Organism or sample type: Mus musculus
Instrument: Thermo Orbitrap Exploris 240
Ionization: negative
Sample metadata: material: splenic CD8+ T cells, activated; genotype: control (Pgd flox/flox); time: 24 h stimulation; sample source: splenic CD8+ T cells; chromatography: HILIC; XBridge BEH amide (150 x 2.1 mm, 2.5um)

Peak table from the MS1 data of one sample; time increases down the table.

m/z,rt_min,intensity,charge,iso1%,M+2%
194.955,14.89,5.3e4,-,-,-
438.771,14.89,5.0e4,-,-,-
255.971,14.89,4.3e4,-,-,-
253.896,14.89,4.0e4,-,-,-
350.868,14.91,5.6e5,-,-,-
254.891,14.91,2.9e5,1,4,8
142.975,14.91,2.3e5,-,-,-
436.773,14.91,1.4e5,-,-,-
292.828,14.91,1.4e5,-,-,-
298.862,14.91,1.1e5,-,-,-
116.978,14.91,1.1e5,-,-,-
396.837,14.91,1.1e5,-,-,-
338.814,14.91,1.1e5,-,-,-
214.955,14.91,9.4e4,-,-,-
374.772,14.91,8.0e4,-,-,-
332.878,14.91,7.0e4,-,-,-
532.772,14.91,6.5e4,-,-,-
390.803,14.91,6.4e4,-,-,-
436.791,14.91,6.2e4,-,-,-
188.903,14.91,4.6e4,-,-,-
294.826,14.91,4.3e4,-,-,-
72.970,14.91,4.1e4,-,-,-
398.817,14.91,4.1e4,-,-,-
248.924,14.91,4.0e4,-,-,-
474.729,14.91,4.0e4,-,-,-
332.849,14.91,3.8e4,-,-,-
508.886,14.91,3.7e4,-,-,-
394.858,14.94,2.6e5,1,8,29
506.888,14.94,9.5e4,-,-,-
298.880,14.94,9.1e4,-,-,-
270.849,14.94,8.4e4,-,-,-
270.935,14.94,8.1e4,-,-,-
368.824,14.94,4.9e4,-,-,-
534.751,14.94,4.6e4,-,-,-
232.912,14.94,4.4e4,-,-,-
238.877,14.94,4.4e4,-,-,-
590.814,14.94,4.2e4,-,-,-
452.919,14.94,3.8e4,-,-,-
494.815,14.94,3.8e4,-,-,-
472.750,14.94,3.5e4,-,-,-
490.857,14.96,2.2e5,1,9,34
448.846,14.96,1.8e5,1,8,30
292.924,14.96,1.8e5,-,-,-
137.996,14.96,1.6e5,-,-,-
216.994,14.96,1.5e5,-,-,-
290.935,14.96,1.4e5,-,-,-
388.910,14.96,1.2e5,-,-,-
354.941,14.96,1.1e5,-,-,-
428.856,14.96,1.1e5,-,-,-
428.846,14.96,5.9e4,-,-,-
356.102,14.96,5.6e4,-,-,-
354.923,14.96,5.0e4,-,-,-
330.888,14.96,4.4e4,-,-,-
370.813,14.96,4.1e4,-,-,-
494.834,14.96,3.6e4,-,-,-
212.957,14.98,6.2e5,-,-,-
352.943,14.98,5.5e5,-,-,-
408.910,14.98,4.4e5,-,-,-
336.818,14.98,3.7e5,1,4,-
230.914,14.98,3.1e5,-,-,-
432.814,14.98,2.5e5,-,-,-
328.891,14.98,2.1e5,-,-,-
434.794,14.98,1.8e5,-,-,-
352.866,14.98,1.6e5,1,10,-
330.870,14.98,1.1e5,-,-,-
256.947,14.98,8.3e4,-,-,-
434.812,14.98,8.2e4,-,-,-
530.792,14.98,6.8e4,-,-,-
426.867,14.98,6.4e4,-,-,-
134.047,14.98,6.2e4,-,-,-
194.937,14.98,5.3e4,-,-,-
390.899,14.98,4.4e4,-,-,-
546.824,14.98,4.2e4,-,-,-
296.883,15.00,4.1e5,-,-,-
116.960,15.00,2.3e5,-,-,-
410.908,15.00,1.3e5,-,-,-
256.966,15.00,1.1e5,-,-,-
492.836,15.00,9.7e4,-,-,-
588.835,15.00,7.1e4,-,-,-
536.730,15.00,4.0e4,-,-,-
308.891,15.00,3.8e4,-,-,-
430.854,15.00,3.6e4,-,-,-
156.995,15.02,1.9e5,-,-,-
125.900,15.02,1.5e5,-,-,-
156.996,15.02,1.4e5,-,-,-
150.947,15.02,7.5e4,-,-,-
156.997,15.02,6.1e4,-,-,-
452.901,15.02,4.4e4,-,-,-
87.045,15.06,3.9e4,-,-,-
474.883,15.08,1.3e5,-,-,-
378.884,15.08,7.9e4,-,-,-
418.819,15.08,7.8e4,-,-,-
374.829,15.08,6.0e4,-,-,-
420.799,15.08,5.8e4,-,-,-
514.818,15.08,4.6e4,-,-,-
418.838,15.08,3.9e4,-,-,-
476.862,15.08,3.6e4,-,-,-
318.864,15.10,4.3e5,1,5,20
416.840,15.10,1.4e5,-,-,-
320.844,15.10,1.3e5,-,-,-
276.854,15.10,1.1e5,-,-,-
432.872,15.10,1.0e5,-,-,-
358.798,15.10,5.9e4,-,-,-
376.905,15.12,5.5e5,1,7,18
334.896,15.12,3.8e5,1,6,21
392.936,15.12,3.1e5,-,-,-
222.885,15.12,1.1e5,-,-,-
280.909,15.12,7.2e4,-,-,-
312.917,15.12,7.1e4,-,-,-
412.882,15.12,4.7e4,-,-,-
272.895,15.12,4.6e4,-,-,-
476.880,15.12,4.0e4,-,-,-
270.906,15.12,3.4e4,-,-,-
294.961,15.13,6.8e5,1,5,12
196.983,15.13,6.7e5,1,3,6
314.906,15.13,2.1e5,-,-,-
260.880,15.13,1.5e5,-,-,-
304.870,15.13,8.0e4,-,-,-
342.824,15.13,8.0e4,-,-,-
358.855,15.13,7.8e4,-,-,-
498.844,15.13,6.8e4,-,-,-
394.934,15.13,6.1e4,-,-,-
216.929,15.13,5.9e4,-,-,-
372.936,15.13,4.6e4,-,-,-
500.823,15.13,3.4e4,-,-,-
318.922,15.15,5.7e5,1,5,16
302.891,15.15,4.8e5,-,-,-
336.971,15.15,4.3e5,-,-,-
458.909,15.15,2.4e5,1,14,20
416.898,15.15,2.1e5,-,-,-
400.866,15.15,1.9e5,-,-,-
276.950,15.15,1.2e5,-,-,-
214.940,15.15,1.2e5,-,-,-
338.968,15.15,6.9e4,-,-,-
362.910,15.15,6.3e4,-,-,-
402.846,15.15,6.3e4,-,-,-
304.889,15.15,6.0e4,-,-,-
514.876,15.15,5.4e4,-,-,-
274.961,15.15,4.6e4,-,-,-
402.864,15.15,3.9e4,-,-,-
460.888,15.15,3.7e4,-,-,-
204.913,15.17,5.8e5,-,-,-
342.881,15.17,1.2e5,-,-,-
482.870,15.17,1.1e5,-,-,-
326.852,15.17,8.2e4,-,-,-
386.871,15.17,6.8e4,-,-,-
256.921,15.17,5.2e4,-,-,-
440.859,15.17,5.0e4,-,-,-
424.827,15.17,4.8e4,-,-,-
484.849,15.17,3.9e4,-,-,-
248.940,15.17,3.5e4,-,-,-
254.961,15.17,3.5e4,-,-,-
178.934,15.17,3.4e4,-,-,-
376.962,15.19,6.4e5,1,9,13
286.916,15.19,5.6e5,-,-,-
384.892,15.19,3.1e5,-,-,-
298.932,15.19,2.9e5,-,-,-
418.973,15.19,2.8e5,1,13,-
244.906,15.19,1.8e5,-,-,-
498.901,15.19,1.2e5,-,-,-
396.908,15.19,9.6e4,-,-,-
116.929,15.19,7.1e4,-,-,-
296.943,15.19,6.6e4,-,-,-
356.962,15.19,6.1e4,-,-,-
288.896,15.19,4.9e4,-,-,-
177.983,15.19,4.8e4,-,-,-
478.911,15.19,4.7e4,-,-,-
206.911,15.19,4.3e4,-,-,-
506.832,15.19,4.1e4,-,-,-
386.890,15.19,3.9e4,-,-,-
542.910,15.19,3.8e4,-,-,-
476.938,15.19,3.6e4,-,-,-
288.915,15.19,3.4e4,-,-,-
588.835,15.19,3.4e4,-,-,-
442.934,15.21,5.2e5,1,10,16
400.924,15.21,4.0e5,1,8,11
458.966,15.21,3.9e5,1,10,13
482.927,15.21,2.5e5,-,-,-
201.020,15.21,1.5e5,-,-,-
76.970,15.21,1.3e5,-,-,-
149.945,15.21,1.1e5,-,-,-
310.878,15.21,9.3e4,-,-,-
424.885,15.21,8.7e4,-,-,-
222.943,15.21,8.2e4,-,-,-
408.853,15.21,6.1e4,-,-,-
320.914,15.21,5.8e4,-,-,-
198.966,15.21,4.9e4,-,-,-
468.875,15.21,4.5e4,-,-,-
346.936,15.21,3.9e4,-,-,-
526.917,15.21,3.7e4,-,-,-
337.975,15.21,3.6e4,-,-,-
368.918,15.22,4.7e5,1,11,8
466.896,15.22,2.2e5,-,-,-
500.977,15.22,1.5e5,-,-,-
73.030,15.22,1.3e5,-,-,-
103.957,15.22,9.4e4,-,-,-
162.960,15.22,7.7e4,-,-,-
572.861,15.22,6.5e4,-,-,-
370.897,15.22,5.6e4,-,-,-
596.822,15.22,4.3e4,-,-,-
